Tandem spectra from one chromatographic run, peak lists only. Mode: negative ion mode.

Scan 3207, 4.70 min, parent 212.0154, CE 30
(92.0489,0.286), (134.0266,0.050), (136.0420,0.215), (140.9998,0.343), (146.0958,0.498), (148.1115,1.000), (156.0109,0.210)

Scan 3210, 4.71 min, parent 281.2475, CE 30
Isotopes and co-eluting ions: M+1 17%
(116.9704,0.007), (281.2474,1.000)

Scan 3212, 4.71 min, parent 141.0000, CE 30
(74.8129,1.000)

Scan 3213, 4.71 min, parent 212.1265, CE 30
(92.0489,0.301), (134.0263,0.056), (136.0423,0.247), (140.9999,0.356), (146.0958,0.454), (148.1115,1.000), (156.0110,0.200)

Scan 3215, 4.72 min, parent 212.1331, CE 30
(92.0489,0.325), (136.0422,0.235), (140.9999,0.332), (146.0959,0.468), (148.1116,1.000), (156.0108,0.240)

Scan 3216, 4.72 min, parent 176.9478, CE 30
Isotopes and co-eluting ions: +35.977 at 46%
(94.9788,0.091), (156.9415,1.000), (158.9376,0.096), (176.9474,0.183)

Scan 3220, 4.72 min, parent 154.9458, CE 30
(72.9914,0.041), (112.0658,0.011), (140.2580,0.011), (154.9458,1.000)

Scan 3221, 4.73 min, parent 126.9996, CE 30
(72.1646,0.719), (92.1989,1.000), (93.3191,0.798), (97.5680,0.782), (122.4719,0.842)

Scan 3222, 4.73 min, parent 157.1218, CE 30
(75.0070,0.057), (93.0524,0.040), (96.9744,0.037), (98.9375,0.120), (113.0957,0.038), (113.9246,0.587), (157.1218,1.000)

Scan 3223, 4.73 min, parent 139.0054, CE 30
(87.3919,0.055), (89.2724,0.053), (91.7484,0.058), (96.9584,1.000), (104.0450,0.053), (105.3438,0.058), (111.6972,0.072), (139.0055,0.337)

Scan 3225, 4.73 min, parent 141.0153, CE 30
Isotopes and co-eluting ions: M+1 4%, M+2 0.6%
(75.0947,1.000), (77.1118,0.818), (84.9460,0.934), (85.0459,0.934), (110.0848,0.941), (114.1312,0.854), (118.8927,0.917), (119.9133,0.867), (119.9224,0.938), (136.1779,0.825)

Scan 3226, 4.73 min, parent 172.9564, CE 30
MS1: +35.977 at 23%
(154.9457,1.000), (172.9564,0.214)

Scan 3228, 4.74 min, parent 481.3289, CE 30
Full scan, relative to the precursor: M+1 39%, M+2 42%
(74.9956,0.597), (203.1011,1.000), (257.0900,0.565), (391.2311,0.979)

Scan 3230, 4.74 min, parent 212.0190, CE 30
(92.0489,0.314), (134.0265,0.071), (136.0421,0.225), (140.9998,0.298), (146.0959,0.494), (148.1115,1.000), (156.0108,0.241)

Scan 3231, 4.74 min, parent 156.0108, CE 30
(78.9718,0.019), (79.9796,0.034), (92.0490,0.458), (156.0109,1.000)

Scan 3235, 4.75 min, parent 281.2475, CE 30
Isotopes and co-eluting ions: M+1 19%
(188.1763,0.006), (281.2474,1.000)

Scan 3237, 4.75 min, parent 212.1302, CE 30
(92.0489,0.329), (134.0266,0.067), (136.0419,0.252), (140.9998,0.342), (146.0959,0.487), (148.1115,1.000), (156.0108,0.219)

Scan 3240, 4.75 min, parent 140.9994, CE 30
(73.6544,1.000), (97.7196,0.898), (99.4107,0.992), (119.2787,0.847)

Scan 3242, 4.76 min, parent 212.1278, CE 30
(92.0490,0.346), (134.0267,0.055), (136.0421,0.237), (140.9997,0.385), (146.0959,0.538), (148.1115,1.000), (156.0108,0.237)

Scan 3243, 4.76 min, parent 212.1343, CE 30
(92.0490,0.298), (134.0264,0.061), (136.0421,0.247), (140.9998,0.329), (146.0958,0.456), (148.1115,1.000), (156.0106,0.250)

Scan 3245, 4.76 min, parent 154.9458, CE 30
(72.9913,0.016), (154.9457,1.000)

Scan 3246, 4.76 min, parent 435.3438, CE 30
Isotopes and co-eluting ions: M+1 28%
(353.3411,1.000), (435.3426,0.254)

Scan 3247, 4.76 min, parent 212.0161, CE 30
(92.0489,0.305), (134.0266,0.063), (136.0421,0.236), (140.9999,0.300), (146.0960,0.462), (148.1116,1.000), (156.0110,0.185)

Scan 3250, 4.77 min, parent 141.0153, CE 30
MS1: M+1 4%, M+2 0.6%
(74.9974,0.872), (96.9827,0.964), (116.0741,1.000)

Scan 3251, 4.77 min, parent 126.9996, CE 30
(91.6139,1.000), (103.6632,0.944)

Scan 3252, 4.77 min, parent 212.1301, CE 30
(92.0489,0.313), (134.0265,0.059), (136.0419,0.253), (140.9998,0.368), (146.0959,0.534), (148.1115,1.000), (156.0107,0.246)

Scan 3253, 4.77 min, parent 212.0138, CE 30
(92.0489,0.308), (134.0265,0.049), (136.0423,0.212), (140.9998,0.317), (146.0960,0.446), (148.1115,1.000), (156.0107,0.191), (212.0110,0.067)

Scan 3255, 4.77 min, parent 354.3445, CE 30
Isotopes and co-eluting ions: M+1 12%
(88.5837,0.014), (354.3445,1.000)

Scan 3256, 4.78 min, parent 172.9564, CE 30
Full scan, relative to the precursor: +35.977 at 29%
(154.9457,1.000), (172.9564,0.197)

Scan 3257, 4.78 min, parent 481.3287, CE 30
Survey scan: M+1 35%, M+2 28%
(177.9203,0.754), (254.9134,0.610), (304.2170,1.000), (391.2290,0.686), (410.8492,0.628), (423.4253,0.617), (461.6750,0.630)

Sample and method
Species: Homo sapiens
Instrument: Thermo Q Exactive Plus Orbitrap
Study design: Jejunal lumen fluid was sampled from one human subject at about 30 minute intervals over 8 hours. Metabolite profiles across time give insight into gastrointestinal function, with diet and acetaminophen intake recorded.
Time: time point 10
Material: jejunum lumen supernatant
Method: CSH, negative mode
Run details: factor: Time point 10
Title: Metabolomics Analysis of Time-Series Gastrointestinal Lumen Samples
